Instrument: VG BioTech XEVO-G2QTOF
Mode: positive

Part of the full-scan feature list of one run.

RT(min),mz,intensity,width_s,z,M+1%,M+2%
12.77,169.046,4.4e2,1,-,-,-
12.77,251.139,4.3e2,1,-,-,-
12.77,147.951,3.8e2,0,-,-,-
12.77,118.087,3.8e2,1,-,-,-
12.78,145.957,8.9e2,1,-,-,-
12.78,411.099,6.7e2,0,-,-,-
12.78,138.056,6.0e2,1,-,-,-
12.78,353.084,4.1e2,1,-,-,-
12.78,116.071,3.8e2,1,-,-,-
12.78,136.062,7.9e2,2,-,-,-
12.78,176.011,6.4e2,1,-,-,-
12.78,353.089,3.9e2,1,-,-,-
12.78,425.162,3.9e2,1,-,-,-
12.78,393.055,6.7e2,1,-,-,-
12.78,382.925,5.5e2,1,-,-,-
12.78,341.898,5.0e2,2,1,36,-
12.78,85.030,4.5e2,1,-,-,-
12.78,127.039,6.5e2,2,-,-,-
12.78,145.050,4.9e2,1,-,-,-
12.78,302.903,9.2e2,1,-,-,-
12.78,203.564,6.4e2,1,-,-,-
12.78,147.075,4.1e2,1,-,-,-
12.79,224.989,1.0e3,2,-,-,-
12.79,160.026,6.0e2,1,-,-,-
12.79,200.025,4.9e2,1,-,-,-
12.79,648.208,4.4e2,2,-,-,-
12.79,343.927,9.0e2,1,-,-,-
12.79,220.539,8.3e2,1,-,-,-
12.79,236.990,5.5e2,1,-,-,-
12.79,399.036,4.8e2,1,-,-,-
12.79,115.968,6.5e2,1,-,-,-
12.79,304.892,4.5e2,2,-,-,-
12.79,218.981,4.1e2,1,-,-,-
12.79,302.899,9.7e2,2,-,-,-
12.79,110.010,8.6e2,1,-,-,-
12.79,141.959,7.2e2,2,-,-,-
12.79,153.035,4.1e2,1,-,-,-
12.79,109.522,9.3e2,2,-,-,-
12.79,137.964,6.8e2,2,-,-,-
12.79,180.006,5.1e2,2,-,-,-
12.79,231.975,5.0e2,2,-,-,-
12.79,257.942,5.0e2,1,-,-,-
12.79,334.913,4.4e2,1,-,-,-
12.79,449.108,3.9e2,1,-,-,-
12.79,259.935,3.8e2,1,-,-,-
12.79,176.971,3.8e2,1,-,-,-
12.79,94.546,3.7e2,1,-,-,-
12.79,138.981,3.6e2,2,-,-,-
12.80,98.962,5.5e2,1,-,-,-
12.80,125.972,5.4e2,1,-,-,-
12.80,263.895,4.0e2,1,-,-,-
12.80,183.989,3.6e2,2,-,-,-
12.80,99.969,9.2e2,2,-,-,-
12.80,144.990,7.6e2,1,-,-,-
12.80,153.959,5.7e2,2,-,-,-
12.80,92.503,5.6e2,2,-,-,-
12.80,190.976,5.0e2,1,-,-,-
12.80,295.879,4.0e2,0,-,-,-
12.80,228.977,3.6e2,2,-,-,-
12.80,154.965,7.4e2,1,-,-,-
12.80,132.531,7.0e2,3,-,-,-
12.80,190.979,6.3e2,1,-,-,-
12.80,110.006,4.9e2,1,-,-,-
12.80,89.507,4.5e2,1,-,-,-
12.80,167.014,6.0e2,2,-,-,-
12.80,202.996,4.2e2,1,-,-,-
12.80,125.985,4.2e2,2,-,-,-
12.80,157.999,7.2e2,1,-,-,-
12.80,143.982,6.6e2,1,-,-,-
12.80,89.008,4.8e2,1,-,-,-
12.80,113.519,4.1e2,2,-,-,-
12.80,236.953,3.8e2,2,-,-,-
12.80,117.961,6.2e2,2,-,-,-
12.80,176.954,6.1e2,2,-,-,-
12.80,160.983,4.6e2,2,-,-,-
12.80,138.979,3.9e2,1,-,-,-
12.81,154.967,7.7e2,5,-,-,-
12.81,203.971,5.1e2,1,-,-,-
12.81,190.984,4.0e2,1,-,-,-
12.81,99.513,8.0e2,3,-,-,-
12.81,92.506,5.6e2,1,-,-,-
12.81,313.904,4.9e2,1,-,-,-
12.81,169.978,4.8e2,2,-,-,-
12.81,174.957,8.0e2,2,-,-,-
12.81,102.034,6.8e2,2,-,-,-
12.81,92.005,6.0e2,2,-,-,-
12.81,289.982,5.0e2,2,-,-,-
12.81,226.015,3.9e2,1,-,-,-
12.81,302.900,4.9e2,1,-,-,-
12.82,256.917,9.6e2,3,-,-,-
12.82,178.995,5.7e2,1,-,-,-
12.82,158.986,9.7e2,4,-,-,-
12.82,154.991,4.1e2,1,-,-,-
12.82,258.911,4.0e2,2,-,-,-
12.83,224.993,4.1e2,1,-,-,-
12.83,183.967,4.1e2,1,-,-,-
12.83,143.980,4.3e2,2,-,-,-
12.83,160.985,3.6e2,1,-,-,-
12.84,182.983,5.7e2,1,-,-,-
12.84,106.088,4.3e2,2,-,-,-
12.84,153.962,3.6e2,2,-,-,-
12.85,158.984,5.8e2,1,-,-,-
12.85,174.955,4.0e2,1,-,-,-
12.86,284.909,4.0e2,1,-,-,-
12.86,125.965,3.8e2,1,-,-,-
12.87,169.978,7.2e2,2,1,11,-
12.87,169.981,4.4e2,2,-,-,-
12.88,154.963,4.9e2,2,-,-,-
12.88,106.085,4.0e2,2,-,-,-
12.88,143.040,3.6e2,4,-,-,-
12.88,130.008,9.6e2,1,-,-,-
12.88,151.983,3.7e2,1,-,-,-
12.88,154.990,8.5e2,1,-,-,-
12.88,178.989,6.8e2,4,-,-,-
12.88,140.953,5.6e2,3,-,-,-
12.88,140.994,4.3e2,1,-,-,-
12.88,108.962,3.9e2,2,-,-,-
12.88,102.013,3.7e2,2,-,-,-
12.88,125.966,4.1e2,1,-,-,-
12.89,169.974,6.1e2,2,-,-,-
12.89,178.993,5.6e2,1,-,-,-
12.89,174.955,8.6e2,1,-,-,-
12.89,172.958,9.0e2,1,-,-,-
12.89,176.952,6.4e2,1,-,-,-
12.91,258.911,4.9e2,3,-,-,-
12.92,257.924,3.9e2,1,-,-,-
12.92,160.983,5.2e2,3,-,-,-
12.92,284.911,5.3e2,3,-,-,-
12.92,249.914,5.5e2,2,-,-,-
12.92,354.840,4.9e2,1,1,25,-
12.93,254.916,8.8e2,3,-,-,-
12.93,195.992,6.9e2,1,-,-,-
12.93,125.963,3.6e2,1,-,-,-
12.93,243.885,3.6e2,2,-,-,-
12.93,167.999,8.5e2,3,-,-,-
12.94,140.952,4.2e2,5,-,-,-
12.94,110.521,4.0e2,1,-,-,-
12.94,195.994,8.4e2,5,1,16,-
12.94,165.983,9.2e2,9,-,-,-
12.94,154.970,3.7e2,1,-,-,-
12.95,102.013,4.9e2,4,-,-,-
12.95,186.957,4.8e2,2,-,-,-
12.95,256.921,3.9e2,1,-,-,-
12.96,139.988,7.4e2,5,-,-,-
12.96,130.010,6.8e2,1,-,-,-
12.96,140.996,3.6e2,1,-,-,-
12.96,254.918,6.5e2,0,-,-,-
12.97,169.965,6.9e2,1,-,-,-
12.97,213.891,3.6e2,0,-,-,-
12.97,90.504,4.2e2,1,-,-,-
12.97,144.982,5.9e2,6,-,-,-
12.97,90.508,5.1e2,2,-,-,-
12.97,140.999,3.8e2,1,-,-,-
12.98,109.022,5.6e2,6,-,-,-
12.98,254.914,3.8e2,3,-,-,-
13.00,98.513,8.0e2,2,-,-,-
13.00,186.955,5.5e2,3,-,-,-
13.00,186.981,5.2e2,6,-,-,-
13.01,223.991,3.6e2,1,-,-,-
13.01,130.009,4.3e2,2,-,-,-
13.02,156.992,3.9e2,3,-,-,-
13.02,282.912,5.6e2,2,-,-,-
13.02,199.987,5.3e2,3,-,-,-
13.02,111.985,4.2e2,2,-,-,-
13.03,169.966,8.6e2,2,2,25,-
13.03,171.995,7.9e2,2,-,-,-
13.04,159.971,4.8e2,1,-,-,-
13.04,97.969,3.9e2,1,-,-,-
13.04,149.989,3.8e2,1,-,-,-
13.05,282.909,4.0e2,1,-,-,-
13.05,126.976,5.4e2,1,-,-,-
13.05,199.990,4.3e2,1,-,-,-
13.06,202.952,9.8e2,6,-,-,-
13.06,144.982,3.6e2,1,-,-,-
13.06,110.521,7.2e2,7,-,-,-
13.06,186.983,4.8e2,2,-,-,-
13.06,154.961,3.7e2,1,-,-,-
13.06,199.988,5.8e2,1,-,-,-
13.06,156.967,3.9e2,1,-,-,-
13.07,159.966,4.9e2,2,-,-,-
13.07,193.930,4.5e2,5,-,-,-
13.07,183.987,3.7e2,1,-,-,-
13.08,97.968,5.2e2,1,-,-,-
13.08,159.962,4.1e2,2,-,-,-
13.08,130.010,3.7e2,1,-,-,-
13.09,159.971,4.2e2,1,-,-,-
13.09,178.990,3.6e2,3,-,-,-
13.09,158.001,7.0e2,1,-,-,-
13.09,195.996,6.5e2,1,-,-,-
13.09,186.982,4.1e2,2,-,-,-
13.09,126.971,6.6e2,1,-,-,-
13.10,159.965,6.9e2,2,-,-,-
13.11,115.965,3.7e2,0,-,-,-
13.12,169.968,6.8e2,2,-,-,-
13.12,199.984,4.9e2,1,-,-,-
13.12,195.994,4.8e2,2,-,-,-
13.12,143.960,4.3e2,2,-,-,-
13.13,202.952,9.6e2,4,-,-,-
13.13,156.963,3.6e2,2,-,-,-
13.14,182.963,6.5e2,4,-,-,-
13.14,193.929,3.9e2,3,-,-,-
13.14,169.965,5.5e2,3,-,-,-
13.15,154.967,6.2e2,8,-,-,-
13.15,186.981,3.9e2,1,-,-,-
13.15,199.990,5.4e2,2,-,-,-
13.15,195.992,5.1e2,1,-,-,-
13.16,241.886,3.8e2,3,-,-,-
13.18,159.963,5.4e2,1,-,-,-
13.18,199.990,4.5e2,3,-,-,-
13.18,182.962,4.6e2,7,-,-,-
13.19,130.009,3.8e2,3,-,-,-
13.20,145.931,3.7e2,1,-,-,-
13.21,159.965,6.5e2,2,-,-,-
13.21,169.965,5.1e2,2,2,28,-
13.21,156.966,5.8e2,1,-,-,-
13.22,112.019,4.4e2,3,-,-,-
13.22,96.962,5.9e2,2,-,-,-
13.24,154.994,4.6e2,1,-,-,-
13.24,184.986,6.3e2,1,1,15,-
13.25,158.003,7.1e2,3,-,-,-
13.25,184.987,7.5e2,10,1,12,-
13.25,97.969,5.0e2,3,-,-,-
13.25,202.950,4.9e2,1,-,-,-
13.26,199.989,4.8e2,1,-,-,-
13.26,186.980,4.1e2,1,-,-,-
13.26,154.971,3.7e2,1,-,-,-
13.28,135.945,3.9e2,1,-,-,-
13.28,159.970,5.8e2,2,-,-,-
13.29,202.952,5.5e2,6,-,-,-
13.30,145.956,3.8e2,1,-,-,-
13.31,193.931,3.9e2,1,-,-,-
13.33,97.970,5.8e2,6,-,-,-
13.33,135.947,5.0e2,2,-,-,-
13.33,187.963,4.2e2,1,-,-,-
13.34,139.964,8.4e2,2,-,-,-
13.34,159.970,7.9e2,1,-,-,-
13.34,135.949,4.2e2,1,-,-,-
13.35,128.972,3.7e2,1,-,-,-
13.36,97.968,5.4e2,1,-,-,-
13.37,258.887,3.8e2,1,-,-,-
13.38,169.979,7.9e2,3,-,-,-
13.38,202.955,4.8e2,1,-,-,-
13.39,159.971,6.2e2,1,-,-,-
13.39,96.961,5.5e2,2,-,-,-
13.40,154.990,4.1e2,1,1,13,13
13.40,171.990,4.5e2,1,-,-,-
13.40,163.941,5.3e2,4,-,-,-
13.41,202.952,3.6e2,1,-,-,-
13.42,142.961,6.1e2,7,-,-,-
13.42,182.963,4.5e2,4,-,-,-
13.43,145.929,5.2e2,2,-,-,-
13.43,145.933,3.8e2,0,-,-,-
13.43,193.931,3.7e2,1,-,-,-
13.44,139.964,6.4e2,12,-,-,-
13.44,96.962,4.5e2,2,-,-,-
13.44,97.970,6.0e2,4,-,-,-
13.45,171.994,5.1e2,1,-,-,-
13.47,159.966,8.5e2,1,-,-,-
13.47,158.004,4.5e2,1,-,-,-
13.48,117.935,5.8e2,12,-,-,-
13.48,154.968,3.8e2,4,-,-,-
13.49,182.960,3.6e2,2,-,-,-
13.54,258.884,4.4e2,1,-,-,-
13.55,184.985,5.5e2,1,-,-,-
13.55,146.939,3.7e2,2,-,-,-
13.58,142.961,7.3e2,5,-,-,-
13.58,136.955,3.7e2,3,-,-,-
13.59,128.955,4.7e2,1,-,-,-
13.59,145.930,4.3e2,9,-,-,-
13.59,97.969,6.2e2,7,-,-,-
13.60,107.951,4.4e2,5,-,-,-
13.60,182.963,3.6e2,5,-,-,-
13.61,139.964,6.5e2,2,-,-,-
13.61,184.987,4.9e2,3,-,-,-
13.62,145.928,3.9e2,1,-,-,-
13.62,96.962,3.7e2,1,-,-,-
13.62,139.961,4.8e2,1,-,-,-
13.65,97.967,6.2e2,1,-,-,-
13.66,143.959,9.0e2,2,1,6,-
13.66,163.940,8.6e2,6,-,-,-
13.67,145.931,6.0e2,4,-,-,-
13.67,184.981,3.6e2,1,-,-,-
13.70,145.932,4.5e2,2,-,-,-
13.70,97.969,7.3e2,5,-,-,-
13.71,186.956,9.8e2,4,-,-,-
13.71,117.935,5.9e2,3,-,-,-
13.71,136.954,5.7e2,3,-,-,-
13.73,184.984,4.7e2,1,-,-,-
13.73,186.953,8.6e2,1,1,15,-
13.74,184.985,4.7e2,1,-,-,-
13.75,142.960,6.9e2,2,-,-,-
13.76,139.964,6.5e2,4,-,-,-
13.78,128.950,6.4e2,2,-,-,-
13.79,163.941,7.7e2,16,-,-,-
13.79,136.952,4.7e2,2,-,-,-
13.80,142.963,5.1e2,3,-,-,-
13.81,97.969,5.5e2,1,-,-,-
13.81,136.954,6.2e2,2,-,-,-
13.82,139.963,6.5e2,5,-,-,-
13.82,142.960,6.7e2,1,-,-,-
13.82,145.930,5.2e2,6,-,-,-
13.84,143.959,7.3e2,7,-,-,-
13.84,107.952,5.2e2,1,-,-,-
13.84,142.965,4.3e2,0,-,-,-
13.84,142.961,6.5e2,3,-,-,-
13.86,164.947,4.3e2,1,-,-,-
13.86,159.969,1.0e3,10,-,-,-
13.86,146.938,7.9e2,18,-,-,-
13.89,117.935,5.8e2,1,-,-,-
13.90,143.959,7.3e2,5,-,-,-
13.91,136.953,7.0e2,5,-,-,-
13.92,142.961,6.1e2,5,-,-,-
13.93,184.985,3.9e2,1,-,-,-
13.93,100.935,3.6e2,1,-,-,-
13.93,164.947,3.7e2,1,-,-,-
13.94,186.959,6.6e2,1,-,-,-
13.94,97.971,5.6e2,2,-,-,-
13.96,159.965,5.6e2,1,-,-,-
13.97,143.960,6.9e2,2,-,-,-
13.98,100.929,3.6e2,1,-,-,-
13.98,142.958,4.2e2,1,-,-,-
13.99,159.969,1.0e3,11,-,-,-
13.99,142.964,3.7e2,1,-,-,-
14.00,145.930,4.8e2,2,-,-,-
14.04,97.969,5.2e2,4,-,-,-
14.04,164.950,4.3e2,3,-,-,-
14.08,142.963,6.0e2,1,-,-,-
14.09,184.988,3.6e2,3,1,16,-
14.09,142.960,5.4e2,6,-,-,-
14.12,159.968,7.4e2,3,-,-,-
14.12,142.962,5.0e2,3,-,-,-
14.12,107.951,5.1e2,4,-,-,-
14.13,143.960,3.6e2,1,-,-,-
14.13,107.953,3.8e2,1,-,-,-
14.13,97.969,5.4e2,2,-,-,-
14.14,143.958,4.7e2,1,-,-,-
14.14,136.950,4.7e2,1,-,-,-
14.15,142.958,3.6e2,1,-,-,-
14.15,159.969,7.9e2,1,-,-,-
14.15,163.936,5.5e2,1,-,-,-
14.16,145.934,4.5e2,1,-,-,-
14.16,146.939,5.1e2,2,-,-,-
14.16,139.964,5.3e2,3,-,-,-
14.17,145.929,5.1e2,1,-,-,-
14.17,136.954,3.6e2,5,-,-,-
14.17,182.986,7.4e2,2,1,9,-
14.17,97.969,4.3e2,3,-,-,-
14.20,146.937,5.7e2,4,-,-,-
14.22,159.963,5.0e2,1,-,-,-
14.22,139.964,4.3e2,2,-,-,-
14.23,182.986,7.5e2,12,-,-,-
14.24,145.934,4.2e2,1,-,-,-
14.25,146.938,3.6e2,2,-,-,-
14.25,143.960,6.1e2,1,-,-,-
14.25,163.941,1.0e3,15,-,-,-
14.26,142.962,5.4e2,2,-,-,-
14.26,184.985,3.7e2,3,-,-,-
14.26,143.957,3.9e2,1,-,-,-
14.28,139.964,4.7e2,3,-,-,-
14.28,156.967,3.8e2,1,-,-,-
14.29,146.937,4.8e2,1,-,-,-
14.29,145.930,5.9e2,7,-,-,-
14.30,142.960,3.7e2,1,-,-,-
14.31,142.962,4.0e2,3,-,-,-
14.32,145.928,4.4e2,1,-,-,-
14.33,143.962,4.3e2,1,-,-,-
14.34,146.938,3.8e2,3,-,-,-
14.35,159.968,6.0e2,3,-,-,-
14.35,143.959,6.2e2,1,-,-,-
14.36,158.002,3.7e2,1,-,-,-
14.37,139.966,3.9e2,5,-,-,-
14.40,182.988,6.8e2,1,-,-,-
14.40,159.972,3.8e2,1,-,-,-
14.40,142.962,4.1e2,0,-,-,-
14.41,159.967,7.2e2,3,-,-,-
14.41,107.951,7.2e2,6,-,-,-
14.43,145.929,5.8e2,2,-,-,-
14.43,182.989,4.3e2,1,-,-,-
14.44,184.985,3.7e2,2,-,-,-
14.44,159.966,5.8e2,1,-,-,-
14.45,117.935,7.6e2,4,-,-,-
14.45,143.962,3.7e2,1,-,-,-
14.45,182.986,5.6e2,2,-,-,-
14.50,107.951,4.3e2,5,-,-,-
14.51,139.963,4.6e2,7,-,-,-
14.51,136.953,4.0e2,2,-,-,-
14.52,163.942,8.6e2,6,-,-,-
14.52,182.987,6.0e2,2,-,-,-
14.52,145.929,5.2e2,2,-,-,-
14.53,96.962,3.8e2,4,-,-,-
14.56,159.969,5.0e2,2,-,-,-
14.57,145.930,5.5e2,0,-,-,-
14.57,142.959,3.8e2,4,-,-,-
14.58,159.968,7.0e2,4,-,-,-
14.59,145.930,4.2e2,3,-,-,-
14.59,163.943,8.7e2,1,-,-,-
14.61,182.982,3.6e2,1,-,-,-
14.62,139.964,5.1e2,4,-,-,-
14.62,142.963,4.8e2,1,-,-,-
14.62,184.990,3.8e2,1,-,-,-
